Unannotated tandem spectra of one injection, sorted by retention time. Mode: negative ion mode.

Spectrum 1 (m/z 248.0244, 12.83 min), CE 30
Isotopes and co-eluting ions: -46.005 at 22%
218.0309 100
202.0171 91
174.0240 70
219.0266 58
203.0149 54
175.0193 51
228.9895 35
217.0328 23
131.0123 23
173.0271 19
201.0205 18
130.0152 15
226.9950 15
220.0295 15
102.9997 11
206.9874 10
176.9970 9
221.0266 9
178.9927 9
188.9968 7
112.9837 7
115.0190 6
209.0018 6
231.0482 5
156.0122 5
198.9983 5
192.0347 5
68.9942 4

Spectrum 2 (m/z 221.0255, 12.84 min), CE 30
175.0192 100
174.0240 33
89.0036 18
154.9915 12
131.0123 12
191.0140 8
185.8742 8
176.0184 7
200.9969 7
103.9190 6
130.0166 5
113.0007 5
145.0284 4

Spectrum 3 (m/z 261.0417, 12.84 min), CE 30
130.0166 100
131.0122 63
129.0197 28
218.0307 26
217.0357 17
243.0305 10
261.0432 9
244.0293 8

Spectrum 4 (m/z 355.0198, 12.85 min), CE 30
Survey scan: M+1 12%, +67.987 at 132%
231.0042 100
294.9777 85
314.9853 82
266.9864 63
210.9986 41
334.9955 36
274.9966 32
251.0131 31
204.9908 22
264.9882 20
228.9900 20
254.9902 20
248.9959 18
234.9818 16
270.9796 14
220.9861 12
286.9933 12
246.9993 12
226.9917 11
242.9840 10
133.9025 9
244.9829 9
174.9973 8
192.9898 8
236.9968 8
50.9629 8
210.7784 8
146.0694 7

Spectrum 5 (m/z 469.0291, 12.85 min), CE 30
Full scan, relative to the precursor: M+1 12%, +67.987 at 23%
305.0047 100
284.9976 77
325.0108 59
344.9757 30
278.9841 26
264.9882 17
316.9816 12
364.9865 11
348.9912 9
175.9918 8
298.9916 7
135.0592 7
90.0170 7

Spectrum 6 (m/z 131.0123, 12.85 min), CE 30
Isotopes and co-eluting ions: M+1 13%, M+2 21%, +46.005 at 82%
92.9190 100
60.1319 97
63.7466 84
89.3925 83
52.5386 82

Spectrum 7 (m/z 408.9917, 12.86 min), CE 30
304.9836 100
324.9883 15
328.9870 14
70.9827 9
265.0086 9
282.9823 5
63.9911 4
317.1744 4

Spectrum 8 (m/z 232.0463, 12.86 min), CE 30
232.0473 100
87.0051 5
102.0036 5
190.9915 3
86.0085 3
99.9243 3
101.0209 3
115.9193 2
204.9880 2
210.9963 2
187.0430 2
103.0007 2
130.0166 2
116.9945 1
93.0329 1
100.0248 1
144.9208 1
192.9898 1
68.9942 1
211.9999 1
218.9254 1
182.9855 1
213.0136 1
187.8707 1
200.0193 1
75.0456 1
164.9957 1
186.9339 1

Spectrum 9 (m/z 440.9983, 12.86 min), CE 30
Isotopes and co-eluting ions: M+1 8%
316.9815 100
266.9879 19
336.9917 18
340.9873 10
317.9850 6
277.0101 6
297.0155 6
360.9855 5
246.0741 5
53.0630 4

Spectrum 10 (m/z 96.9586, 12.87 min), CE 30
96.9584 100
78.9574 56
79.9556 5

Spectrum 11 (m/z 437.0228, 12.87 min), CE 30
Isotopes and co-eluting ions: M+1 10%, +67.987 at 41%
272.9958 100
293.0032 94
266.9883 43
313.0123 36
336.9917 16
332.9792 16
376.9807 15
304.9844 15
252.9899 15
316.9870 12
356.9921 10
294.0043 10
308.9943 9
352.9828 8
288.9913 8
196.8406 7
341.8070 7
417.0032 7
304.8783 7

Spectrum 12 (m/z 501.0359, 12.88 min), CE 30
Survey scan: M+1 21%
317.0024 100
296.9942 80
337.0113 70
356.9793 52
290.9867 32
70.9941 32
328.9813 17
175.8457 15
319.2310 14
241.1088 13

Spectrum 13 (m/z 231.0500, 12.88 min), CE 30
231.0513 100
210.9992 11
190.9915 7
86.0092 5
115.9193 5
99.9243 4
182.9878 4
87.0051 4
171.0048 3
100.0248 2
102.0036 2
175.9409 2
214.0346 2
143.0104 2
66.0638 2
93.0329 2
122.9475 2

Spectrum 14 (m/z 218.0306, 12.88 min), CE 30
218.0310 100
87.0052 6
173.0247 5
172.0272 3
86.0087 2
200.0196 2
201.0158 1
145.0284 1
144.0313 1
130.0166 1

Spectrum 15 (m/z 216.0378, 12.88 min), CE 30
216.0385 100
86.0086 12
199.0224 6
87.0051 6
171.0302 6
197.0031 4
85.0125 2
198.0273 2
197.1160 2
134.1660 2
143.0348 1
130.0166 1
194.9862 1
167.0101 1
133.8996 1

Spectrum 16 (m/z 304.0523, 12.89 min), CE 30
174.0240 100
173.0268 90
287.0390 69
244.9826 48
264.9913 42
286.0410 42
216.9904 29
282.9793 25
175.0190 21
261.0432 18
130.0166 17
172.0296 14
243.0307 12
284.9978 12
154.9915 9
260.0464 9
219.0053 8
129.0198 7
131.0123 7
201.0158 7
145.0284 7
220.9829 6
254.9864 6
178.9927 6
244.0256 6
144.0313 5
198.9983 5
222.9970 5

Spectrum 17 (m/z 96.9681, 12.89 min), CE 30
78.9574 100
70.0793 10
79.9556 8

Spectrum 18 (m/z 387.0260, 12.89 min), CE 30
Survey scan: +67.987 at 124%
282.9808 100
263.0108 86
298.1113 70
243.0064 63
222.9977 43
306.9755 41
326.9869 41
216.9904 36
254.9864 29
346.9901 28
302.9886 21
236.9933 17
297.1126 17
286.9933 17
278.9885 14
266.9879 11
318.9878 11
367.0121 10
72.9614 10
206.9874 10
140.0702 9
64.9296 8

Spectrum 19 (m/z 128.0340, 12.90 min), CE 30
128.0344 100
72.0845 51
54.4106 33
50.7215 32
58.7403 31
126.1442 31
69.1363 30
99.3996 30
68.1151 29

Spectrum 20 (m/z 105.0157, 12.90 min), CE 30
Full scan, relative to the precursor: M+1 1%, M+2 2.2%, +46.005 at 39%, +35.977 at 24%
69.9689 100
62.2919 15

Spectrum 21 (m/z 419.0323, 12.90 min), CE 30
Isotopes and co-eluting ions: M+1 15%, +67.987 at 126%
255.0063 100
294.9819 75
275.0112 70
314.9883 54
242.1741 40
266.9879 34
358.9901 25
318.9769 22
378.9742 20
248.9959 19
290.9867 17
338.9835 17
298.9916 16
270.9966 15
243.1817 15
358.8095 14
265.0946 13
234.9989 13
253.0090 13
204.9908 11

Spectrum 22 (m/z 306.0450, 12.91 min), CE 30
175.0191 100
174.0241 93
288.0334 64
266.9860 39
289.0324 25
131.0121 23
287.0393 23
262.0381 21
244.9821 16
130.0164 14
244.0282 13
173.0269 13
264.9908 11
263.0351 10
246.9993 8
216.9873 6
218.0310 6
284.9978 5
261.0436 5
219.0268 4

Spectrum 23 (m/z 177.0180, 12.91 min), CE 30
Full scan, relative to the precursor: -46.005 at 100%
113.0007 100
92.9937 62
132.0118 46
131.0137 31
177.0172 27
115.0190 17
147.9630 14
78.9574 13
156.9909 11
72.9567 8

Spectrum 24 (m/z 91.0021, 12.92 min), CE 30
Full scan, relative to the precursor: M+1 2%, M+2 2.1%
70.7468 100
64.0572 33

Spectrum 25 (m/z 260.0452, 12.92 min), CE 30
130.0166 100
129.0198 60
131.0122 29
217.0327 29
243.0306 12
218.0309 11
216.0384 10
260.0460 9
242.0345 7
128.0235 5

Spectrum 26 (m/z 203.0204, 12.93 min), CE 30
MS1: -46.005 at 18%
158.0108 100
157.0151 32
130.0152 20
129.0198 7

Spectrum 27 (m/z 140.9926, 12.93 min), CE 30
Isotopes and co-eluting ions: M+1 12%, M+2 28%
119.6036 100
134.0422 99
67.8694 87
80.8307 87
71.6494 80
56.3330 76
138.1237 75
82.5819 75

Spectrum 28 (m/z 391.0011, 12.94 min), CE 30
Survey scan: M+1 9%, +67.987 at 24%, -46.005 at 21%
266.9872 100
286.9927 84
350.9909 14
306.9999 10
290.9867 9
244.9830 8
302.9836 7
216.9873 5
370.9854 5
264.9882 4
282.9778 4

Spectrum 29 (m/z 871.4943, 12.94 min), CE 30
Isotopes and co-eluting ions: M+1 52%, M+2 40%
560.8110 100
555.3092 83
210.1038 79
345.8159 76
216.8177 70
113.1490 69
99.9935 63

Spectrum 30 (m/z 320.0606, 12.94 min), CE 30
175.0193 100
174.0220 88
302.0498 85
260.9976 81
278.9858 69
232.9820 67
188.0394 57
189.0363 54
238.9922 49
214.9942 40
254.9864 40
281.0016 39
258.9995 37
131.0123 34
288.0338 33
301.0520 29
204.9880 29
298.9916 28
130.0166 28
303.0486 28
240.9881 27
299.9945 26
187.0430 26
279.9901 26
252.9899 25
276.0505 25
289.0332 23
236.9968 20

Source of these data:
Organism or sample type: Homo sapiens
MS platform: Agilent 6545 QTOF
Sample: strain: MDA-MB-231; genotype: control (empty vector); material: breast cancer cells; extract: 80% methanol; chromatography: Reversed phase; Agilent InfityLab Poroshell 120 SB-C18 (100 x 2.1mm, 2.7um)
Study: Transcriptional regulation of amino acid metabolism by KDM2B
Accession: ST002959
